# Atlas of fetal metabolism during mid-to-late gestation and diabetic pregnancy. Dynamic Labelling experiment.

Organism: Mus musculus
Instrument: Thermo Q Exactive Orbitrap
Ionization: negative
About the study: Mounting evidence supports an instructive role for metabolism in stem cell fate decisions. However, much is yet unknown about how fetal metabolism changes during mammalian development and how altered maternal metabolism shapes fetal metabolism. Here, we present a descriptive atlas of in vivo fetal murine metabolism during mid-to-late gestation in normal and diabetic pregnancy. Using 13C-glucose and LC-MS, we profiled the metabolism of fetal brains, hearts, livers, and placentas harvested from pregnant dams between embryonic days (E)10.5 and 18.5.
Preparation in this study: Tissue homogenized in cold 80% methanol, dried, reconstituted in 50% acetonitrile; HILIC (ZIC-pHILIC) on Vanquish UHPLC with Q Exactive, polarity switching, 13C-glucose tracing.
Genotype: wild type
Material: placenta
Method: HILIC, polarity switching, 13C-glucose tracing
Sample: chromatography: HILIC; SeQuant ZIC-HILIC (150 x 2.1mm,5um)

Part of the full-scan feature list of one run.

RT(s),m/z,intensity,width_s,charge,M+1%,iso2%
318,784.1464,2.0e5,16,1,34,9
318,342.8236,1.1e5,24,-,-,-
318,255.0873,4.7e4,16,-,-,-
318,281.0167,4.2e4,20,-,-,-
318,138.0213,4.0e4,13,-,-,-
318,464.7611,4.0e4,24,-,-,-
318,528.0507,3.0e4,16,-,-,-
318,504.7538,2.3e4,20,-,-,-
318,273.0274,2.2e4,14,-,-,-
318,344.8214,2.2e4,24,-,-,-
318,325.8449,1.9e4,16,-,-,-
318,187.9327,1.7e4,27,-,-,-
318,283.0672,1.6e4,17,-,-,-
322,276.8523,1.2e5,27,-,-,-
322,270.9447,1.1e5,14,-,-,-
322,272.9427,1.0e5,14,-,-,-
322,133.0125,7.2e4,37,-,-,-
322,358.7976,7.0e4,23,-,-,-
322,254.9319,7.0e4,14,-,-,-
322,252.9339,6.6e4,14,-,-,-
322,302.0053,6.1e4,14,-,-,-
322,300.0075,6.0e4,14,-,-,-
322,398.7898,5.4e4,24,-,-,-
322,114.0181,4.6e4,131,-,-,-
322,174.1120,3.6e4,27,-,-,-
322,480.7353,3.1e4,20,-,-,-
322,94.9914,3.0e4,122,-,-,-
322,414.7636,2.8e4,17,-,-,-
322,520.7276,2.3e4,16,-,-,-
322,124.0500,2.3e4,132,-,-,-
322,278.8509,2.1e4,24,-,-,-
322,194.9066,2.0e4,20,-,-,-
322,360.7954,1.8e4,17,-,-,-
322,586.6986,1.6e4,16,-,-,-
322,231.0197,1.6e4,27,-,-,-
322,232.0924,1.5e4,46,-,-,-
322,320.8419,1.5e4,14,-,-,-
322,407.7901,1.3e4,16,-,-,-
322,114.9566,1.2e4,30,-,-,-
325,150.0405,1.6e5,17,-,-,-
325,103.0021,8.7e4,33,-,-,-
325,163.0231,5.7e4,27,-,-,-
325,292.8263,4.1e4,20,-,-,-
325,285.8527,3.0e4,27,-,-,-
325,178.8137,2.3e4,14,-,-,-
325,258.1809,1.9e4,20,-,-,-
325,266.0095,1.4e4,36,-,-,-
325,203.9067,1.1e4,14,-,-,-
329,128.0700,1.3e5,24,-,-,-
329,277.0850,9.3e4,36,-,-,-
329,258.0137,6.1e4,14,-,-,-
329,278.8441,4.6e4,17,-,-,-
329,143.0445,3.7e4,24,-,-,-
329,214.1070,3.5e4,33,-,-,-
329,334.8107,2.5e4,14,-,-,-
329,280.8417,2.2e4,20,-,-,-
329,165.0753,2.1e4,14,-,-,-
329,318.8367,1.5e4,17,-,-,-
329,118.9621,1.4e4,17,-,-,-
332,163.0384,1.5e5,14,-,-,-
332,119.0486,7.0e4,14,-,-,-
332,194.0667,5.4e4,20,-,-,-
332,269.0533,4.9e4,13,-,-,-
332,348.0852,4.1e4,14,-,-,-
332,233.0763,3.5e4,17,-,-,-
332,164.0563,1.8e4,14,-,-,-
332,116.9623,1.2e4,14,-,-,-
335,238.0238,1.5e5,13,-,-,-
335,255.9951,1.2e5,13,-,-,-
335,164.0370,1.2e5,17,-,-,-
335,135.0433,4.4e4,36,-,-,-
335,268.1040,1.8e4,17,-,-,-
335,161.0552,1.6e4,24,-,-,-
339,204.9754,2.0e5,16,-,-,-
339,187.1072,1.6e5,16,-,-,-
339,224.9782,1.3e5,13,-,-,-
339,189.0014,1.1e5,20,-,-,-
339,245.1129,8.8e4,33,-,-,-
339,154.0162,8.7e4,13,-,-,-
339,191.0545,6.8e4,13,-,-,-
339,135.0225,4.7e4,20,-,-,-
339,166.0117,4.3e4,16,-,-,-
339,211.0820,3.8e4,20,-,-,-
339,152.9942,2.9e4,27,-,-,-
339,136.8616,2.5e4,20,-,-,-
339,260.9421,2.1e4,13,-,-,-
339,133.0504,2.0e4,103,-,-,-
342,124.0136,1.9e5,13,-,-,-
342,192.9870,1.9e5,13,-,-,-
342,149.0438,1.9e5,13,-,-,-
342,256.0580,1.9e5,27,1,11,39
342,111.0072,1.9e5,20,-,-,-
342,117.0177,1.6e5,17,-,-,-
342,258.7629,1.5e5,13,-,-,-
342,226.0110,1.4e5,23,-,-,-
342,316.7208,1.3e5,13,-,-,-
342,318.7183,1.2e5,13,-,-,-
342,332.6953,1.1e5,13,-,-,-
342,208.9609,9.9e4,13,-,-,-
342,294.0863,8.8e4,13,-,-,-
342,300.7469,8.2e4,13,-,-,-
342,186.8272,5.9e4,13,-,-,-
342,302.7445,5.8e4,13,-,-,-
342,194.9841,5.6e4,10,-,-,-
342,228.0077,4.4e4,16,-,-,-
342,159.0759,3.4e4,16,-,-,-
342,201.1230,3.0e4,13,-,-,-
342,157.0100,2.8e4,30,-,-,-
342,215.0545,1.9e4,68,-,-,-
345,113.9502,2.0e5,20,-,-,-
345,92.9312,2.0e5,20,-,-,-
345,96.9205,1.9e5,13,-,-,-
345,102.0181,1.8e5,16,-,-,-
345,318.0595,1.7e5,13,-,-,-
345,182.8329,1.6e5,10,-,-,-
345,184.8299,1.6e5,13,-,-,-
345,267.0723,1.4e5,16,-,-,-
345,168.8559,1.4e5,13,-,-,-
345,166.8590,1.3e5,13,-,-,-
345,208.9331,1.1e5,13,-,-,-
345,242.7888,1.1e5,13,-,-,-
345,256.7658,1.1e5,13,-,-,-
345,98.9653,9.9e4,16,-,-,-
345,218.1020,9.3e4,13,-,-,-
345,260.7602,9.3e4,13,-,-,-
345,334.6926,8.9e4,13,-,-,-
345,132.8662,8.9e4,26,-,-,-
345,187.0362,8.0e4,13,-,-,-
345,136.9210,7.3e4,23,-,-,-
345,150.8850,6.9e4,13,-,-,-
345,136.8900,6.8e4,20,-,-,-
345,124.9864,6.7e4,58,-,-,-
345,152.8820,6.5e4,13,-,-,-
345,173.0804,6.5e4,17,-,-,-
345,74.9604,6.2e4,20,-,-,-
345,131.0446,6.2e4,17,-,-,-
345,356.0151,5.8e4,13,-,-,-
345,112.9864,5.7e4,48,-,-,-
345,191.0658,5.5e4,13,-,-,-
345,115.9471,5.1e4,16,-,-,-
345,134.8635,5.1e4,26,-,-,-
345,170.8530,5.1e4,13,-,-,-
345,332.1237,5.1e4,16,-,-,-
345,146.0441,4.8e4,16,-,-,-
345,203.0811,4.6e4,13,-,-,-
345,161.0438,4.2e4,32,-,-,-
345,417.1779,4.1e4,23,-,-,-
345,197.0916,3.8e4,13,-,-,-
345,232.9232,3.7e4,16,-,-,-
345,148.8927,3.3e4,13,-,-,-
345,76.9574,3.3e4,20,-,-,-
345,114.0585,3.2e4,16,-,-,-
345,161.0073,2.9e4,23,-,-,-
345,164.8669,2.4e4,13,-,-,-
345,135.8931,2.3e4,16,-,-,-
345,241.9827,2.3e4,16,-,-,-
345,148.9509,1.9e4,135,-,-,-
345,100.0025,1.7e4,23,-,-,-
345,283.0799,1.7e4,13,-,-,-
345,269.2110,1.5e4,129,-,-,-
345,284.1237,1.5e4,20,-,-,-
349,172.8799,1.4e5,20,-,-,-
349,294.8180,1.1e5,10,-,-,-
349,282.9977,9.8e4,13,-,-,-
349,310.7922,9.5e4,20,-,-,-
349,228.8464,9.4e4,10,-,-,-
349,212.8726,9.0e4,10,-,-,-
349,296.8157,5.5e4,27,-,-,-
349,164.0701,5.3e4,23,-,-,-
349,142.0493,4.5e4,37,-,-,-
349,196.8985,4.3e4,30,-,-,-
349,230.8442,3.6e4,17,-,-,-
349,121.0504,2.4e4,138,-,-,-
352,320.0386,1.4e5,13,-,-,-
352,122.9659,1.1e5,16,-,-,-
352,383.1124,4.0e4,13,-,-,-
352,357.1398,3.7e4,17,-,-,-
352,304.0650,3.3e4,16,-,-,-
352,178.0704,2.9e4,17,-,-,-
352,166.0601,2.9e4,16,-,-,-
352,126.9034,1.5e4,65,-,-,-
355,260.8784,2.0e5,18,-,-,-
355,285.8527,1.4e5,21,-,-,-
355,342.8236,1.3e5,16,-,-,-
355,200.9403,1.2e5,25,-,-,-
355,278.8504,1.0e5,24,-,-,-
355,376.7694,9.1e4,21,-,-,-
355,194.9066,6.7e4,21,-,-,-
355,144.0649,6.4e4,26,-,-,-
355,140.9379,6.2e4,34,-,-,-
355,178.9324,5.6e4,21,-,-,-
355,357.7926,5.3e4,18,-,-,-
355,203.9068,5.2e4,21,-,-,-
355,198.9904,5.2e4,13,-,-,-
355,161.9557,5.1e4,31,-,-,-
355,138.0180,4.6e4,182,-,-,-
355,341.8185,4.6e4,12,-,-,-
355,132.0650,2.6e4,23,-,-,-
355,168.0802,1.8e4,43,-,-,-
358,211.0474,2.0e5,16,-,-,-
358,403.5535,9.7e4,21,-,-,-
358,193.0703,8.2e4,25,-,-,-
358,222.0192,6.7e4,31,-,-,-
358,258.0276,4.8e4,16,-,-,-
358,72.9916,4.4e4,29,-,-,-
358,808.1149,3.9e4,18,-,-,-
358,400.8652,3.2e4,12,-,-,-
358,96.9875,2.4e4,13,-,-,-
361,209.0287,1.8e5,15,-,-,-
361,416.8392,8.9e4,18,-,-,-
361,103.0270,6.8e4,18,-,-,-
361,498.7844,5.7e4,12,-,-,-
361,206.0289,5.2e4,18,-,-,-
361,303.8245,4.6e4,18,-,-,-
361,256.0483,3.4e4,15,-,-,-
361,165.0177,3.4e4,147,-,-,-
361,116.9536,3.3e4,18,-,-,-
361,280.9259,3.3e4,12,-,-,-
361,231.0196,3.1e4,24,-,-,-
361,88.0024,3.1e4,23,-,-,-
361,238.8634,3.0e4,15,-,-,-
364,240.9718,1.8e5,20,-,-,-
364,362.9485,1.4e5,14,-,-,-
364,97.0255,1.3e5,20,-,-,-
364,183.0258,1.3e5,17,-,-,-
364,222.9611,1.3e5,20,-,-,-
364,136.0154,8.4e4,18,-,-,-
364,123.0047,7.5e4,18,-,-,-
364,287.9282,7.5e4,15,-,-,-
364,298.8601,7.4e4,24,-,-,-
364,344.8990,7.2e4,18,-,-,-
364,281.0034,7.1e4,14,-,-,-
364,380.9201,6.3e4,12,-,-,-
364,380.0112,6.1e4,12,-,-,-
364,338.8137,5.4e4,18,-,-,-
364,514.7582,5.2e4,12,-,-,-
364,495.9408,5.1e4,12,-,-,-
364,210.8806,4.8e4,18,-,-,-
364,330.0596,4.8e4,12,-,-,-
364,148.0500,4.5e4,104,-,-,-
364,258.9439,4.5e4,14,-,-,-
364,280.1025,4.1e4,15,-,-,-
364,478.8778,4.1e4,12,-,-,-
364,500.8600,4.0e4,12,-,-,-
364,254.6963,3.8e4,15,-,-,-
364,322.9174,3.8e4,12,-,-,-
364,266.0093,3.6e4,24,-,-,-
364,434.8107,3.3e4,12,-,-,-
364,199.9073,3.2e4,15,-,-,-
364,160.0598,3.1e4,42,-,-,-
367,155.0099,2.1e5,26,-,-,-
367,469.2014,2.0e5,11,-,-,-
367,119.0333,1.7e5,14,-,-,-
367,340.9664,1.6e5,17,-,-,-
367,203.1023,1.6e5,17,-,-,-
367,185.0053,1.6e5,20,-,-,-
367,358.0295,1.5e5,17,-,-,-
367,362.0841,1.4e5,17,-,-,-
367,544.3059,1.4e5,14,-,-,-
367,395.9852,1.3e5,17,-,-,-
367,204.0863,1.3e5,17,-,-,-
367,610.0327,1.3e5,14,-,-,-
367,378.8449,1.3e5,18,-,-,-
367,220.0813,1.3e5,14,-,-,-
367,296.9770,1.3e5,14,-,-,-
367,165.9895,1.3e5,18,-,-,-
367,239.0313,1.2e5,17,-,-,-
367,144.9738,1.2e5,24,-,-,-
367,181.0466,1.2e5,14,-,-,-
367,498.0166,1.1e5,14,-,-,-
367,330.0792,1.1e5,14,-,-,-
367,206.1018,1.1e5,20,-,-,-
367,112.9994,1.0e5,17,-,-,-
367,438.8466,1.0e5,14,-,-,-
367,100.0388,1.0e5,14,-,-,-
367,432.8129,9.7e4,18,-,-,-
367,460.0610,9.5e4,14,-,-,-
367,457.9850,9.1e4,26,-,-,-
367,303.9018,8.8e4,15,-,-,-
367,210.0370,8.7e4,11,-,-,-
367,507.1571,8.5e4,11,-,-,-
367,351.9956,8.4e4,17,-,-,-
367,178.9710,8.4e4,18,-,-,-
367,398.0604,8.3e4,11,-,-,-
367,376.9428,8.1e4,11,-,-,-
367,282.0138,7.8e4,26,-,-,-
367,198.0598,7.6e4,11,-,-,-
367,150.0156,7.5e4,15,-,-,-
367,254.8704,7.3e4,21,-,-,-
367,306.0403,7.3e4,18,-,-,-
367,153.0307,6.9e4,14,-,-,-
367,381.2225,6.9e4,11,-,-,-
367,521.2092,6.9e4,11,-,-,-
367,327.1577,6.8e4,18,-,-,-
367,476.8023,6.0e4,15,-,-,-
367,340.8888,5.7e4,12,-,-,-
367,236.9560,5.7e4,14,-,-,-
367,328.0425,5.6e4,12,-,-,-
367,423.2330,5.5e4,11,-,-,-
367,517.1548,5.4e4,11,-,-,-
367,314.0401,5.0e4,11,-,-,-
367,362.8708,4.9e4,15,-,-,-
367,292.9226,4.9e4,14,-,-,-
367,516.8336,4.8e4,12,-,-,-
367,219.8806,4.7e4,18,-,-,-
367,296.8997,4.7e4,18,-,-,-
367,336.0218,4.6e4,14,-,-,-
367,158.1240,4.6e4,14,-,-,-
367,231.0971,4.5e4,14,-,-,-
367,166.9735,3.7e4,18,-,-,-
367,422.8729,3.5e4,15,-,-,-
367,278.9666,3.3e4,12,-,-,-
370,130.0493,1.8e5,29,-,-,-
370,542.3266,1.8e5,14,-,-,-
370,260.1491,1.7e5,17,-,-,-
370,116.0337,1.6e5,20,-,-,-
370,285.5350,1.6e5,17,-,-,-
370,481.1783,1.3e5,20,-,-,-
370,320.0737,1.1e5,17,-,-,-
370,139.0360,1.1e5,14,-,-,-
370,223.0575,7.4e4,11,-,-,-
370,214.0838,7.2e4,17,-,-,-
370,245.0058,6.6e4,11,-,-,-
370,198.1095,6.4e4,14,-,-,-
370,326.0743,5.8e4,23,-,-,-
370,200.9980,5.8e4,11,-,-,-
370,237.0995,5.4e4,11,-,-,-
370,300.1191,5.3e4,14,-,-,-
370,178.0260,5.0e4,14,-,-,-
370,421.2536,4.8e4,11,-,-,-
370,118.9622,3.8e4,24,-,-,-
370,98.0595,3.8e4,11,-,-,-
373,293.9176,2.0e5,14,-,-,-
373,385.9313,1.9e5,11,-,-,-
373,331.0702,1.5e5,14,-,-,-
373,310.0766,1.3e5,17,-,-,-
373,190.0342,1.3e5,68,-,-,-
373,457.8713,1.1e5,14,-,-,-
373,321.0479,5.5e4,20,-,-,-
375,246.0405,1.6e5,14,-,-,-
375,421.0436,1.3e5,14,-,-,-
375,432.1071,1.2e5,11,-,-,-
375,207.9882,1.2e5,14,-,-,-
375,520.9996,9.7e4,14,-,-,-
375,358.0196,9.2e4,14,-,-,-
379,609.0713,1.8e5,11,-,-,-
379,80.9636,1.5e5,24,-,-,-
379,121.9902,1.5e5,14,-,-,-
379,584.0129,1.4e5,11,-,-,-
379,197.9828,1.3e5,14,-,-,-
379,361.0907,1.2e5,11,-,-,-
379,93.9705,1.2e5,11,-,-,-
379,152.0007,8.2e4,12,-,-,-
379,376.0645,6.7e4,11,-,-,-
381,482.8518,2.1e5,12,-,-,-
381,263.9548,1.8e5,14,-,-,-
381,316.0328,1.7e5,12,-,-,-
381,298.0222,1.7e5,15,-,-,-
381,329.0234,1.5e5,17,-,-,-
381,189.0864,1.1e5,9,-,-,-
381,228.0626,9.1e4,12,-,-,-
381,410.9114,8.5e4,12,-,-,-
381,466.8773,7.1e4,12,-,-,-
384,382.8509,1.9e5,15,-,-,-
384,188.9726,1.6e5,20,-,-,-
384,524.8438,1.5e5,12,-,-,-
384,363.8720,1.5e5,18,-,-,-
384,385.8537,1.3e5,18,-,-,-
384,457.7942,1.2e5,15,-,-,-
387,194.9910,1.9e5,16,-,-,-
387,439.8220,1.8e5,18,-,-,-
387,499.7857,1.7e5,13,-,-,-
387,137.0339,1.4e5,22,-,-,-
387,110.0708,1.3e5,16,-,-,-
387,332.9033,1.3e5,13,-,-,-
387,136.0500,7.1e4,47,-,-,-
387,187.0902,6.4e4,13,-,-,-
390,664.1143,2.0e5,13,-,-,-
390,331.5535,1.9e5,13,-,-,-
390,210.8804,1.6e5,35,-,-,-
390,176.0424,1.4e5,13,-,-,-
390,98.9470,1.3e5,35,-,-,-
390,342.8238,1.2e5,35,-,-,-
390,236.8720,9.7e4,23,-,-,-
390,568.6489,9.0e4,19,-,-,-
390,222.0192,8.2e4,47,-,-,-
390,498.7074,8.0e4,29,-,-,-
390,219.0262,7.9e4,13,-,-,-
390,480.7353,6.9e4,23,-,-,-
390,116.9623,6.3e4,53,-,-,-
390,650.5942,5.5e4,16,-,-,-
390,574.6830,4.7e4,13,-,-,-
390,122.9660,4.4e4,29,-,-,-
390,434.7340,4.4e4,26,-,-,-
390,458.7537,4.3e4,26,-,-,-
390,266.0096,4.1e4,16,-,-,-
390,240.8621,3.2e4,13,-,-,-
394,496.7093,2.0e5,29,-,-,-
394,260.8784,1.8e5,38,-,-,-
394,514.6810,1.5e5,26,-,-,-
